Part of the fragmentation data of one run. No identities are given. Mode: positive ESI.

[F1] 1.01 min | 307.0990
Less abundant [10 to 40%]: 106.0196, 114.0879, 116.0756, 116.9349, 124.1116, 125.1113, 136.1159, 138.0518, 151.9993, 153.0538, 153.1350, 158.0628, 160.0230, 163.1271, 168.8914, 173.0289, 182.1378, 185.0859, 189.0245, 198.8518, 212.8675, 213.1232, 217.0254, 221.9523, 241.0837, 246.8907, 246.9188, 257.1266, 260.1127, 263.1742, 263.9173, 278.8367, 278.9264, 287.8818. Abundant [over 40%]: 113.0709, 181.1342.

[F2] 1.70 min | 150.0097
Less abundant [10 to 40%]: 84.1163, 101.9406, 104.0076, 114.9867, 118.9840, 120.0807, 121.0838, 122.1021, 128.0175, 132.0000, 134.0922, 136.1015, 150.0110. Abundant [over 40%]: 135.1039.

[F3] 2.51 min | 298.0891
Low abundance [up to 10%]: 136.1338, 177.0889, 186.9286, 206.9218, 258.7915, 258.9517. Less abundant [10 to 40%]: 111.1436, 112.9215, 117.9527, 137.0627, 137.0968, 144.0479, 145.0289, 163.0429, 182.9043, 192.9407, 217.8791, 236.9449, 256.8869, 267.9380, 273.9295. Abundant [over 40%]: 136.0600.

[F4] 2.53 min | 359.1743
Less abundant [10 to 40%]: 103.0587, 113.0717, 123.0583, 125.0377, 128.1142, 135.0631, 140.0864, 144.0695, 145.0721, 148.0719, 153.0655, 155.0824, 157.0774, 158.0576, 165.0695, 167.0834, 168.0915, 175.0839, 184.0879, 185.0724, 210.1079, 211.1257, 216.0031, 227.1127, 240.1048, 254.1282, 272.1379, 273.1387, 274.1899, 283.1319, 291.0474, 300.2352, 301.1808, 324.1544. Abundant [over 40%]: 282.1276, 300.1328.

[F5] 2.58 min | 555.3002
Low abundance [up to 10%]: 116.0648, 117.8837, 171.0786, 200.1167, 250.8182, 308.1146, 310.1811, 327.1455, 328.2191, 340.1560, 383.4354, 392.9007, 396.8635, 425.6849, 446.8883, 499.2101, 519.8654. Less abundant [10 to 40%]: 132.0899, 142.0534, 185.0942, 185.1592, 186.1696, 196.0614, 213.0894, 213.1670, 229.1365, 230.1115, 326.1420, 328.1829, 329.1879, 389.8494, 448.3747, 456.5408, 505.8755. Abundant [over 40%]: 131.0806, 228.1353.

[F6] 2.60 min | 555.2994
Low abundance [up to 10%]: 186.1050, 213.1257, 213.1606, 281.1440, 310.1998, 330.8669, 342.9027, 344.1532, 345.0362, 369.3845, 392.8726, 423.9123, 426.2348, 479.0556, 538.2896, 540.1335. Less abundant [10 to 40%]: 131.0802, 132.0844, 152.0629, 159.0625, 183.1116, 183.1439, 185.0921, 185.1641, 196.0670, 211.1430, 213.0890, 214.0922, 229.1377, 328.1873, 343.1606, 423.2365, 474.8396, 497.1394, 540.2168. Abundant [over 40%]: 228.1342.

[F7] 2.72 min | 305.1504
Abundant [over 40%]: 110.0929, 112.1179, 121.0838, 123.0209, 123.0893, 124.0960, 131.0664, 136.0585, 138.0542, 144.0219, 146.0183, 157.1091, 167.0394, 167.1140, 170.0469, 181.1003, 183.1119, 185.0886, 192.8857, 198.9164, 204.9201, 210.1900, 212.0871, 216.8642, 216.9257, 220.8625, 224.9063, 236.1342, 237.1291, 246.1376, 247.9809, 252.1311, 258.8432, 264.1404, 279.1125, 280.0443.

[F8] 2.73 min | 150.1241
Low abundance [up to 10%]: 119.0752. Less abundant [10 to 40%]: 93.0659, 120.0807, 122.1021, 134.0975, 134.9361, 136.1108, 148.1108. Abundant [over 40%]: 135.1036.

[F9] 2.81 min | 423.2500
Less abundant [10 to 40%]: 98.0618, 117.0770, 126.0552, 133.0655, 136.0575, 155.1514, 156.9738, 159.9954, 164.9190, 167.1166, 171.0788, 183.1505, 184.1503, 186.1244, 188.0572, 195.1148, 196.0609, 197.1213, 200.9990, 214.1268, 214.1617, 214.9138, 237.0925, 239.0609, 247.1066, 278.9764, 281.0812, 296.9377, 302.0558, 313.1976, 319.9610, 328.8578, 386.9667, 407.1869. Abundant [over 40%]: 213.1226, 310.1814.

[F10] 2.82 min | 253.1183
Less abundant [10 to 40%]: 95.0210, 99.9873, 104.1061, 112.0774, 115.9685, 117.0382, 117.9593, 120.0764, 129.1008, 134.0430, 141.0448, 146.9988, 147.0549, 150.9437, 155.0547, 155.0993, 165.0724, 167.0806, 168.0596, 170.9588, 173.0446, 174.0751, 175.0427, 193.0849, 196.9341, 202.0557, 210.0776, 218.0911, 219.0895, 234.0858, 235.0987, 244.0650, 244.0968. Abundant [over 40%]: 116.0710, 192.0783, 227.1117.

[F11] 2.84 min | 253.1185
Less abundant [10 to 40%]: 97.9868, 104.1040, 110.0720, 113.0697, 117.9572, 118.0013, 120.0777, 133.0883, 147.0204, 148.0842, 151.9109, 163.0813, 164.0791, 166.0223, 168.9430, 171.0240, 177.1316, 181.1286, 192.9293, 193.0889, 193.9984, 194.9357, 195.9214, 209.1250, 229.0801, 236.9452, 244.1677. Abundant [over 40%]: 116.0759, 140.0937, 152.9429, 192.0739, 206.0344, 210.9312, 220.0739, 234.0855, 244.0730.

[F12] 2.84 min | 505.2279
Low abundance [up to 10%]: 147.0735, 173.0785, 219.1621, 220.0734, 229.1239, 244.0748, 255.1358, 263.0708, 263.0934, 280.0925, 283.1267, 285.1564, 344.1736, 344.3715, 345.1993, 350.0826, 351.1111, 354.8990, 355.9083, 365.6801, 392.1956, 415.3798. Less abundant [10 to 40%]: 144.0701, 201.1259, 224.1369, 249.1033, 279.1131, 281.0952, 329.1825, 354.3405, 372.1693, 374.1701, 376.0550. Abundant [over 40%]: 262.0818, 390.1764, 391.1790.

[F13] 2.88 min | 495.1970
Low abundance [up to 10%]: 102.0601, 144.0840, 174.0915, 202.0839, 219.1026, 227.0934, 243.0992, 255.1358. Less abundant [10 to 40%]: 167.0922, 169.0987, 173.0910, 183.0789, 189.1064, 198.0963, 199.1044, 201.0860, 206.0846, 208.0792, 208.1130, 215.1034, 226.0892, 235.1053, 254.1210, 267.0928, 284.1265, 312.1353, 330.1365, 348.1563, 366.1674, 368.1696. Abundant [over 40%]: 120.0801, 166.0853, 197.0927, 207.1112, 225.0863, 253.1195.

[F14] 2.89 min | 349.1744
Less abundant [10 to 40%]: 164.0715, 164.9240, 186.1107, 191.0822, 196.0357, 199.0511, 211.0189, 217.1104, 334.0680, 347.1693. Abundant [over 40%]: 105.0361, 105.0708, 110.0324, 111.0682, 120.0785, 127.0331, 129.0962, 132.9093, 136.0597, 150.0548, 185.0994, 189.0436, 198.9669, 228.1082, 233.0614, 233.0888, 234.9094, 239.0300, 255.0564, 262.8869, 268.1763, 286.0343, 289.1055, 295.0988, 317.1014, 327.0340.

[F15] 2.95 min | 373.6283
Less abundant [10 to 40%]: 94.0670, 120.0786, 133.0882, 152.0608, 156.0924, 177.0761, 191.0742, 198.8913, 225.0976, 236.0243, 247.0879, 251.1085, 252.0871, 288.1016, 288.1455, 297.9813, 301.0971, 304.0990, 307.0952, 307.8529, 316.1031, 329.1034. Abundant [over 40%]: 287.0998, 293.1048, 302.1115, 318.1010, 325.1127, 365.1348.

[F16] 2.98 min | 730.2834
Less abundant [10 to 40%]: 244.9962, 256.8938, 332.1358, 388.1774, 466.8298, 530.9785, 558.7099, 576.2703, 592.2604, 597.7608, 609.1324, 615.7272, 634.2604, 647.5009, 648.3013, 683.6962, 696.4160, 727.2380. Abundant [over 40%]: 138.0589, 171.0762, 174.0856, 280.1577, 373.8894, 470.0475, 492.9116, 522.2007, 554.4653, 568.4189, 580.8036, 581.9265, 610.3315, 622.7499, 633.2601, 637.9045, 673.8394.

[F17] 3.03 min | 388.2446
Less abundant [10 to 40%]: 110.0594, 111.0576, 122.0712, 127.0375, 151.0999, 155.1189, 156.0722, 157.0184, 167.1447, 173.0784, 173.1229, 187.0076, 201.0805, 210.0196, 212.0608, 217.1014, 217.9497, 219.9935, 220.0408, 235.9229, 245.1049, 247.0217, 257.1071, 257.9343, 260.8737, 277.1010, 277.9530, 286.0239, 301.1532, 312.9224, 327.0804, 334.1513, 344.0647, 361.1573, 375.0789. Abundant [over 40%]: 133.0856.

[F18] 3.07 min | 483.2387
Low abundance [up to 10%]: 127.0871, 129.1008, 263.1776, 267.1476, 297.1271, 369.6913, 395.1727, 408.9760, 462.6895. Less abundant [10 to 40%]: 82.0934, 131.0803, 157.1013, 185.0943, 196.0609, 199.1046, 201.1204, 212.0989, 227.0952, 227.1178, 228.1603, 229.1351, 240.0998, 282.1500, 324.1545, 325.1927, 326.1602, 342.1963, 343.1614, 353.1815, 357.3857, 370.1851, 409.2091, 418.2122, 423.1883, 481.2197. Abundant [over 40%]: 228.1355.

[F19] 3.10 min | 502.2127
Abundant [over 40%]: 102.0551, 131.0812, 157.0979, 157.1358, 174.1011, 185.0921, 197.0987, 211.1172, 212.1392, 218.0968, 228.1354, 229.1374, 240.1006, 250.1142, 253.1116, 270.1876, 273.1102, 284.1825, 298.1355, 325.1819, 343.1709, 352.6678, 353.1815, 353.2118, 377.8710, 384.0123, 388.6647, 389.1933, 389.6567, 432.6939, 435.1981, 437.2431, 437.6969, 468.2393, 487.2198, 493.7183.

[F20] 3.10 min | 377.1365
Less abundant [10 to 40%]: 111.0703, 120.0796, 127.0308, 152.1244, 157.0684, 157.0931, 163.1092, 172.0928, 181.1002, 183.0283, 185.0919, 190.0985, 195.9632, 197.9070, 200.0800, 215.0361, 223.0625, 228.0390, 235.0374, 236.0790, 236.1860, 242.8450, 244.0798, 244.1028, 264.1384, 265.0856, 266.0132, 278.0793, 296.1663, 306.0394, 323.1297, 324.1143, 328.2154, 335.8782, 359.1445. Abundant [over 40%]: 243.0898.

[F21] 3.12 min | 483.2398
Less abundant [10 to 40%]: 116.0720, 158.1052, 160.9886, 167.0860, 183.8018, 185.0936, 186.0970, 199.0706, 214.0886, 215.1011, 215.1353, 229.1356, 232.1325, 240.0833, 312.1775, 312.6797, 324.1489, 335.1709, 343.1550, 353.1945, 356.1447, 369.6870, 375.9275, 376.1513, 380.8247, 395.2196, 404.8084, 411.1879, 421.2329, 425.2126, 438.2340, 442.1256, 448.2565. Abundant [over 40%]: 131.0820, 157.0966, 228.1357.

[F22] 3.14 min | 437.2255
Abundant [over 40%]: 111.0787, 126.0212, 127.0309, 130.0862, 144.0863, 166.0890, 168.9405, 185.0452, 186.1379, 199.1747, 201.0948, 203.1093, 214.9137, 228.1744, 239.9231, 248.1650, 251.1618, 258.0912, 280.9909, 295.1979, 315.1093, 325.8006, 332.9885, 344.2718, 345.1956, 347.3733, 357.1409, 359.8880, 368.1925, 371.1811, 373.8930, 393.1848, 407.2227, 419.2015, 432.2057, 434.9408.

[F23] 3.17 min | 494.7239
Less abundant [10 to 40%]: 132.0657, 167.0858, 186.1109, 188.1501, 217.1135, 218.0794, 219.0474, 250.1195, 252.0998, 287.0048, 292.1389, 295.9030, 304.0967, 326.1243, 346.9361, 380.6752, 381.1671, 402.1945, 402.6913, 403.4847, 411.1709, 425.2954, 429.1828, 450.7397, 450.9200, 451.2083, 451.5203, 452.2228, 480.2265, 485.7177, 493.1637. Abundant [over 40%]: 157.0967, 185.0935, 229.1204, 251.0974, 451.7322.

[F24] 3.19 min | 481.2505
Less abundant [10 to 40%]: 131.0804, 138.0518, 157.0610, 167.0934, 185.1667, 201.1089, 212.1103, 228.1379, 237.1199, 243.1119, 256.1382, 296.1219, 308.0308, 312.1979, 317.3141, 324.1590, 331.2186, 338.2314, 355.2065, 357.3553, 366.0532, 383.7278, 384.2932, 387.1427, 409.1931, 409.2313, 410.2525, 411.1818, 415.1609, 439.2473, 462.1670. Abundant [over 40%]: 126.0503, 157.0974, 185.0930, 227.1008, 229.1184.

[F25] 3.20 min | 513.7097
Abundant [over 40%]: 97.0768, 116.0691, 139.0685, 143.0776, 172.1085, 181.1163, 202.0612, 229.1585, 265.1214, 279.1192, 292.9181, 293.1873, 302.1487, 359.0164, 363.6620, 366.0723, 377.1455, 385.6563, 386.6612, 388.2125, 397.1093, 398.1372, 399.7193, 400.1538, 400.2168, 401.1447, 404.6645, 408.1510, 414.9744, 426.0299, 452.1417, 456.2022, 456.6897, 457.1917, 457.6897, 499.2573.

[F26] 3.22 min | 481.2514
Abundant [over 40%]: 116.0711, 117.0746, 126.0590, 130.0542, 133.0675, 148.0379, 173.0757, 175.0871, 187.1028, 199.1041, 200.0995, 204.1143, 209.0659, 219.0734, 227.1020, 228.1361, 229.1252, 233.0216, 244.0900, 273.1099, 277.0842, 278.7032, 324.1569, 330.0528, 340.9669, 346.0090, 350.0523, 379.1251, 382.6713, 383.1932, 388.3256, 390.1671, 391.0364, 392.9948, 400.9890, 434.7990.

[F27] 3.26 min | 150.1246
Low abundance [up to 10%]: 108.8977, 133.1023, 134.1583. Less abundant [10 to 40%]: 79.0972, 92.9508, 106.0648, 107.0742, 108.0780, 120.0797, 121.0840, 122.0847, 132.0802, 134.0730, 134.9432, 136.1064, 137.1112, 148.1256. Abundant [over 40%]: 134.0954, 135.1046.

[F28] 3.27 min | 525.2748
Abundant [over 40%]: 120.0765, 129.1009, 141.0472, 167.0782, 168.0752, 179.9640, 200.0578, 217.1241, 222.2195, 226.1111, 236.9211, 240.9511, 256.1290, 268.1343, 269.8741, 274.0753, 284.1562, 297.0992, 311.0600, 336.8461, 343.8293, 368.1243, 397.8678, 405.0935, 408.4090, 422.0838, 429.2036, 431.0900, 432.1815, 462.8611, 465.1890, 478.1469, 478.7869, 479.1484, 489.3394, 497.7533.

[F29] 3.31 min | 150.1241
Low abundance [up to 10%]: 91.0568, 95.9894, 105.0115, 117.0767, 136.9384, 137.0246. Less abundant [10 to 40%]: 95.0732, 107.0712, 120.0792, 121.0792, 135.1278, 136.1051, 150.1262. Abundant [over 40%]: 134.0971, 135.1035.

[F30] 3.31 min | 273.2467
Low abundance [up to 10%]: 98.0911, 129.0235, 146.9767, 154.9948, 168.1701, 210.9549. Less abundant [10 to 40%]: 95.0809, 97.9886, 101.9504, 119.9561, 122.0909, 128.9874, 129.0688, 129.1049, 134.9358, 143.0820, 152.9402, 158.9290, 159.0298, 159.9799, 160.9253, 173.0180, 197.2070, 198.2120, 200.8913, 203.0891, 219.9668, 230.9209, 239.8672, 242.1226, 264.1431. Abundant [over 40%]: 196.2059.

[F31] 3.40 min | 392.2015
Less abundant [10 to 40%]: 130.0704, 141.0470, 142.0605, 143.0014, 146.0688, 157.1408, 162.1156, 170.0624, 178.9986, 183.1442, 184.1151, 194.1272, 200.0463, 205.0963, 205.7585, 209.1410, 212.1131, 216.9196, 221.1909, 254.1587, 268.0589, 268.0948, 274.1209, 276.9091, 277.0979, 320.1264, 321.1366, 327.8911, 330.8492, 338.9455, 339.9648, 369.2205, 373.1891, 383.2016. Abundant [over 40%]: 159.0947, 188.0712.

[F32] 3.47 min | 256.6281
Less abundant [10 to 40%]: 89.9322, 95.0499, 110.9799, 111.0723, 118.9968, 120.0717, 131.9609, 133.0950, 138.1007, 148.0573, 155.9031, 158.9225, 163.9514, 164.0827, 165.0560, 165.0822, 166.0656, 166.1049, 175.1055, 177.0836, 185.1038, 187.0183, 195.0307, 204.0844, 207.1284, 212.0722, 215.0913, 215.1293, 216.1123, 218.0865, 222.0862, 242.1381, 248.8925. Abundant [over 40%]: 110.0701, 116.0697, 176.0776.

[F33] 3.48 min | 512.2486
Low abundance [up to 10%]: 116.0711, 128.0376, 234.1500, 247.1373, 257.1421, 271.1498, 272.1700, 279.1453, 313.8452, 330.2444, 335.1341, 340.2396, 351.1963, 356.0541, 397.1920, 398.2159, 403.1798, 415.2029, 481.7643. Less abundant [10 to 40%]: 179.9688, 213.1158, 219.0881, 223.0592, 234.1713, 251.1047, 254.1128, 268.0617, 278.1505, 319.9745, 352.2004, 370.2059, 370.4370, 371.2033, 428.6541. Abundant [over 40%]: 260.1406, 369.2017.

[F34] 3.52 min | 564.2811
Less abundant [10 to 40%]: 146.1168, 173.0391, 205.0909, 225.1031, 241.1452, 258.1614, 303.1546, 363.6921, 383.1896, 383.8327, 391.2060, 391.2453, 391.7060, 404.1759, 404.2439, 404.8443, 414.2234, 415.4161, 435.0152, 435.8873, 439.2420, 440.2369, 448.1679, 452.2514, 453.2126, 477.8587, 482.4639, 482.8837, 487.1703, 499.2372, 500.2596, 504.2650, 540.3004, 552.2642, 555.7659. Abundant [over 40%]: 302.1525.

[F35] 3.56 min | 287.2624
Low abundance [up to 10%]: 98.0990, 107.0856, 110.0928, 111.1037, 112.1066, 116.9347, 129.1435, 130.0384, 130.1575, 135.1177, 136.1222, 147.0058, 156.9236, 159.1227, 160.0908, 192.1978, 192.9214, 194.1886, 196.1218, 198.2094, 206.9047, 208.1920, 210.2215, 213.2332, 214.2312, 217.1160, 218.8349, 223.0979, 231.1207, 236.9419, 242.9193, 244.9210. Less abundant [10 to 40%]: 128.1467, 197.2102, 216.9137. Abundant [over 40%]: 196.2054.

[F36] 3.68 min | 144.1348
Low abundance [up to 10%]: 105.1055. Less abundant [10 to 40%]: 56.9262, 86.0974, 91.0494, 96.0910, 97.0653, 98.0962, 99.0991, 101.9492, 103.1215, 104.1223, 105.0688, 106.0067, 107.0858, 110.0971, 111.0783, 112.0857, 113.1142, 114.1282, 118.9623, 119.9585, 122.0229, 124.0140, 126.1307, 131.9680, 142.1577. Abundant [over 40%]: 104.0075, 112.1120.

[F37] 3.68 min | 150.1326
Low abundance [up to 10%]: 93.0678, 98.0952, 105.0688, 105.9519, 105.9970, 106.0564, 110.0073, 119.0804, 121.0619, 121.0860, 135.1663, 136.1077. Less abundant [10 to 40%]: 91.0513, 95.0820, 100.9883, 104.0066, 104.0472, 107.0684, 109.0658, 111.1080, 112.1111, 120.0809, 123.0142, 124.1182, 125.0156, 134.0962, 136.9689, 137.1134. Abundant [over 40%]: 135.1049.

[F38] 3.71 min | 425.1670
Less abundant [10 to 40%]: 116.0692, 145.0580, 162.0512, 199.9311, 220.9307, 262.9065, 268.1146, 275.0974, 282.1066, 284.1003, 285.1014, 289.0946, 290.0925, 294.7128, 299.0951, 310.1332, 311.1055, 320.1108, 321.1120, 323.1230, 326.1602, 328.1076, 332.1312, 338.1585, 340.1303, 342.1484, 346.1305, 346.3246, 354.9593, 368.1546. Abundant [over 40%]: 298.0944.

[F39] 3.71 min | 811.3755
Low abundance [up to 10%]: 107.9692, 111.9931, 166.0481, 202.0727, 216.1293, 373.1549, 429.2198, 430.1852, 481.8092, 486.2667, 508.9065, 538.2862, 560.8855, 564.6910, 574.2560, 583.5024, 584.3129, 698.3484, 699.3378. Less abundant [10 to 40%]: 136.0784, 155.0795, 174.0856, 209.0894, 372.1675, 384.0400, 401.9989, 429.1827, 436.1457, 486.8681, 555.2531, 583.2581, 594.7333, 623.9227, 694.8519, 697.3206. Abundant [over 40%]: 696.3323.

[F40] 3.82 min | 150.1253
Low abundance [up to 10%]: 49.9070, 87.9670, 104.0531, 106.0643, 107.0756, 117.0703, 118.0587, 137.1109, 148.1106. Less abundant [10 to 40%]: 91.0517, 120.0817, 121.0880, 136.1077, 150.1254. Abundant [over 40%]: 134.0958, 135.1039.

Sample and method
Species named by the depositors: Scleractinia
Acquired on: maXis
Preparation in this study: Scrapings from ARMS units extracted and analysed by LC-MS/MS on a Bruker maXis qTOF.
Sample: material: ARMS unit scrapings; method: maXis qTOF LC-MS; setting: coral reef with pH gradient, Papua New Guinea
Study: Papua New Guinea pH gradient ARMS
MassIVE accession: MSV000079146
